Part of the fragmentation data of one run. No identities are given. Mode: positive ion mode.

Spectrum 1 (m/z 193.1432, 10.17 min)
++++, >60%: 128.0194. ++, 5-25%: 59.0500; 82.0144; 86.9943; 100.0248; 105.0037; 110.0103; 118.0353; 129.0222; 130.0185; 146.0298; 151.0354. +, <5%: 89.0612; 148.0293.

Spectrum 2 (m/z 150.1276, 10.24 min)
++++, >60%: 150.1278. +++, 25-60%: 89.0603; 128.0195. ++, 5-25%: 86.9936; 100.0249; 105.0037; 110.0104; 118.0353; 146.0298; 148.1142. +, <5%: 68.9835; 82.0152; 129.0226; 134.0617; 135.1060.

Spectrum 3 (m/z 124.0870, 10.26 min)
++++, >60%: 122.0967; 124.0872. ++, 5-25%: 56.9662; 79.0193; 88.0238; 106.0666. +, <5%: 83.0616.

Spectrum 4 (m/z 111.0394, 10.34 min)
++++, >60%: 70.0666. +++, 25-60%: 69.0458; 109.0775. ++, 5-25%: 63.0138.

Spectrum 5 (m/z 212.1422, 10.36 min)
++++, >60%: 84.9605; 88.9533; 212.1435. +++, 25-60%: 88.0764. ++, 5-25%: 102.9718; 106.9637; 125.9879; 129.9810; 143.9989; 147.9917. +, <5%: 59.0504; 81.0711; 124.9753; 135.1182; 137.0975; 147.9804; 195.1399.

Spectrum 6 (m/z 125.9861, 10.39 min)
++++, >60%: 124.0886. ++, 5-25%: 81.0711; 124.0782. +, <5%: 99.0820; 124.0406.

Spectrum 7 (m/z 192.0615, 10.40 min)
++++, >60%: 128.0194. ++, 5-25%: 59.0500; 82.0144; 86.9943; 100.0249; 105.0037; 110.0103; 118.0354; 129.0206; 130.0168; 146.0299; 151.0353.

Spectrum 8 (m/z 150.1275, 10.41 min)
++++, >60%: 150.1279. +++, 25-60%: 89.0604; 128.0195. ++, 5-25%: 82.0154; 86.9943; 100.0260; 105.0038; 110.0104; 118.0366; 129.0226; 134.0620; 146.0320. +, <5%: 68.9837; 73.0660; 135.1058; 146.0200; 148.1145.

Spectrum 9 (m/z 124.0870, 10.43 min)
++++, >60%: 122.0967; 124.0872. ++, 5-25%: 56.9662; 79.0186; 88.0238; 106.0669.

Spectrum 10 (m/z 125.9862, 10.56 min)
++++, >60%: 124.0872. ++, 5-25%: 81.0709; 84.9613.

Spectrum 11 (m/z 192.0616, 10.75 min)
++++, >60%: 128.0195. ++, 5-25%: 59.0501; 82.0153; 86.9943; 100.0249; 105.0038; 110.0105; 118.0353; 129.0223; 130.0187; 146.0299; 147.0331; 151.0354.

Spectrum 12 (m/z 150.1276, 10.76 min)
++++, >60%: 150.1278. +++, 25-60%: 89.0603; 128.0194. ++, 5-25%: 82.0153; 86.9943; 100.0249; 105.0037; 118.0352; 134.0618; 146.0318. +, <5%: 110.0106; 129.0224; 135.1056; 148.1140.

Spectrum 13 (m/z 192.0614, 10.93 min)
++++, >60%: 128.0194. ++, 5-25%: 59.0500; 82.0144; 86.9942; 100.0248; 105.0037; 110.0090; 118.0352; 129.0221; 130.0184; 146.0298; 151.0352.

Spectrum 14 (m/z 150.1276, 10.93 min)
++++, >60%: 150.1277. +++, 25-60%: 89.0603; 128.0194. ++, 5-25%: 100.0248; 105.0036; 118.0351; 134.0603; 146.0298. +, <5%: 73.0658; 82.0153; 86.9941; 110.0102; 123.0154; 129.0222; 135.1060; 148.1143.

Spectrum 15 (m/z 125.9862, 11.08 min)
++++, >60%: 124.0872. ++, 5-25%: 124.0777.

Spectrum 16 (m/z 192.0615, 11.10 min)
++++, >60%: 128.0193. ++, 5-25%: 59.0500; 82.0144; 86.9942; 100.0248; 105.0036; 110.0103; 118.0352; 129.0204; 130.0168; 146.0297; 151.0352. +, <5%: 68.9835.

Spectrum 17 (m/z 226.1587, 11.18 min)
++++, >60%: 90.9772; 226.1590. ++, 5-25%: 95.0872; 113.9650; 117.9800; 119.9766; 158.9657; 161.9718; 163.9667. +, <5%: 67.0555; 100.1132; 116.9733.

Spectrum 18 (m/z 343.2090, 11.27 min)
++++, >60%: 343.2104. ++, 5-25%: 66.0227; 89.0608; 121.0665; 124.9837; 133.0862; 163.9151; 229.2848; 233.1025; 240.2338.

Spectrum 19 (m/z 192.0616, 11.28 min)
++++, >60%: 128.0195. ++, 5-25%: 59.0500; 82.0145; 86.9934; 100.0248; 105.0038; 110.0091; 118.0366; 129.0206; 130.0184; 146.0299; 151.0353. +, <5%: 68.9836.

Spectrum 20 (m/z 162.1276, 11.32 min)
++++, >60%: 162.1276. ++, 5-25%: 100.0260. +, <5%: 63.9565; 105.1056; 123.0417; 146.0851.

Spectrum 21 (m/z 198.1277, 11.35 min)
++++, >60%: 74.0972; 198.1278. +++, 25-60%: 90.9772; 100.0761. ++, 5-25%: 158.1561. +, <5%: 83.0869.

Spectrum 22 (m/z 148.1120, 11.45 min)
++++, >60%: 123.9646. +++, 25-60%: 148.1121. ++, 5-25%: 64.9281; 105.9555.

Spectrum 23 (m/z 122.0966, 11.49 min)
++++, >60%: 122.0967. +, <5%: 79.0552.

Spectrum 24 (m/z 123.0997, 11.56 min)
++++, >60%: 123.1012. ++, 5-25%: 79.0554; 83.0610.

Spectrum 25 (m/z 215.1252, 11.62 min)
++++, >60%: 215.1254. ++, 5-25%: 80.9493; 88.0769; 92.1165; 93.0713; 95.0870; 99.0454; 111.0455; 121.1025; 127.1436; 135.1183; 213.1464.

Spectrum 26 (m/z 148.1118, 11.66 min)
++++, >60%: 123.9646. +++, 25-60%: 148.1121. ++, 5-25%: 64.9281; 105.9554. +, <5%: 135.1042.

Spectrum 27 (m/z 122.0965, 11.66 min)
++++, >60%: 122.0966. +, <5%: 122.0625.

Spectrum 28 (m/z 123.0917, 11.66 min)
++++, >60%: 123.0931. ++, 5-25%: 83.0610.

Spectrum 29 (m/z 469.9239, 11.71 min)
++++, >60%: 89.0611; 90.9781; 129.9892; 239.1485. +++, 25-60%: 133.0861; 158.9662; 265.9616. ++, 5-25%: 161.0204; 197.9774; 226.9544; 272.1112; 283.1771. +, <5%: 66.9035.

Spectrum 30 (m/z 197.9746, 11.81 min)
++++, >60%: 90.9772. +++, 25-60%: 74.0972. ++, 5-25%: 62.9826; 100.0764. +, <5%: 129.9892.

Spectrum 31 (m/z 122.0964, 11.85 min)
++++, >60%: 122.0967.

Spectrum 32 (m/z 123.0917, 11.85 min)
++++, >60%: 123.0931. ++, 5-25%: 83.0609.

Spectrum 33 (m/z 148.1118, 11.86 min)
++++, >60%: 123.9646. +++, 25-60%: 148.1120. ++, 5-25%: 64.9281; 105.9555; 135.1064.

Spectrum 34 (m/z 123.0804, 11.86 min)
++++, >60%: 123.0824. +++, 25-60%: 83.0610.

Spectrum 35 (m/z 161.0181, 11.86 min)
++++, >60%: 90.9772. ++, 5-25%: 72.0821; 80.9494; 146.0851; 161.0203. +, <5%: 86.0163.

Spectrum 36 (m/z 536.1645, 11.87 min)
++++, >60%: 299.0617. +++, 25-60%: 167.0555; 300.0626. ++, 5-25%: 90.9782; 91.0579; 129.9894; 149.0450; 225.0462; 239.0950; 265.9669; 281.0509; 283.0298; 301.0592; 344.9764; 359.0355; 415.0365; 503.1114; 504.1177.

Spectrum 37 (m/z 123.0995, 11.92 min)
++++, >60%: 123.1011. +++, 25-60%: 83.0611.

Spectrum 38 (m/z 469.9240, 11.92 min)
++++, >60%: 129.9878. +++, 25-60%: 89.0604; 90.9782; 265.9633. ++, 5-25%: 133.0876; 158.9663; 177.1148; 197.9785; 226.9547; 239.1518; 273.2420; 283.1787; 453.3474. +, <5%: 161.8941; 184.8022; 264.8199; 277.1879; 406.7240.

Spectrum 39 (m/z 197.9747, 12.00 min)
++++, >60%: 90.9772. +++, 25-60%: 74.0972. ++, 5-25%: 100.0761; 129.9892. +, <5%: 62.9831.

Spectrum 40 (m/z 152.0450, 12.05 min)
++++, >60%: 111.0795. +++, 25-60%: 110.0716. ++, 5-25%: 69.9931; 83.0610; 94.0531; 124.0871; 134.0714; 135.0793; 152.0455. +, <5%: 60.0452; 150.0663.

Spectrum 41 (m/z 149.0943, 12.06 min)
++++, >60%: 67.0299. ++, 5-25%: 107.0608; 108.0686.

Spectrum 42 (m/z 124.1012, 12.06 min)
++++, >60%: 82.0533. +++, 25-60%: 83.0619. +, <5%: 81.0461; 83.0569; 84.0572.

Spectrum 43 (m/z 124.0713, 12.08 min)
++++, >60%: 82.0533. +++, 25-60%: 83.0610. ++, 5-25%: 83.0569; 84.0570.

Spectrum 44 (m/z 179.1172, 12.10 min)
++++, >60%: 137.0822. ++, 5-25%: 95.0609; 138.0862. +, <5%: 68.0503; 120.0559.

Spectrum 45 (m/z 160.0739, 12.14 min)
++++, >60%: 120.0558. +++, 25-60%: 68.0502; 79.0297; 93.0452. ++, 5-25%: 121.0648. +, <5%: 66.0346; 138.0661.

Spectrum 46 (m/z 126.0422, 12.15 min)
++++, >60%: 124.0872. +++, 25-60%: 83.0619; 84.0563. ++, 5-25%: 82.0541; 83.0570.

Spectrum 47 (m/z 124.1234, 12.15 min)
++++, >60%: 82.0532. ++, 5-25%: 83.0564; 83.0611; 84.0562.

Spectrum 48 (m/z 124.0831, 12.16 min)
++++, >60%: 82.0532. ++, 5-25%: 83.0565; 83.0611.

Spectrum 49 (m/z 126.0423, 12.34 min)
++++, >60%: 84.0563. +++, 25-60%: 83.0619; 124.0872. ++, 5-25%: 82.0533; 83.0571.

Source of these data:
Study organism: Law enforcement seizures, Powder
Study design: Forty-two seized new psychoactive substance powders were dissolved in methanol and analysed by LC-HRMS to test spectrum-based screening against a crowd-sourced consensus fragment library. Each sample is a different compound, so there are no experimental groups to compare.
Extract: methanol
Material: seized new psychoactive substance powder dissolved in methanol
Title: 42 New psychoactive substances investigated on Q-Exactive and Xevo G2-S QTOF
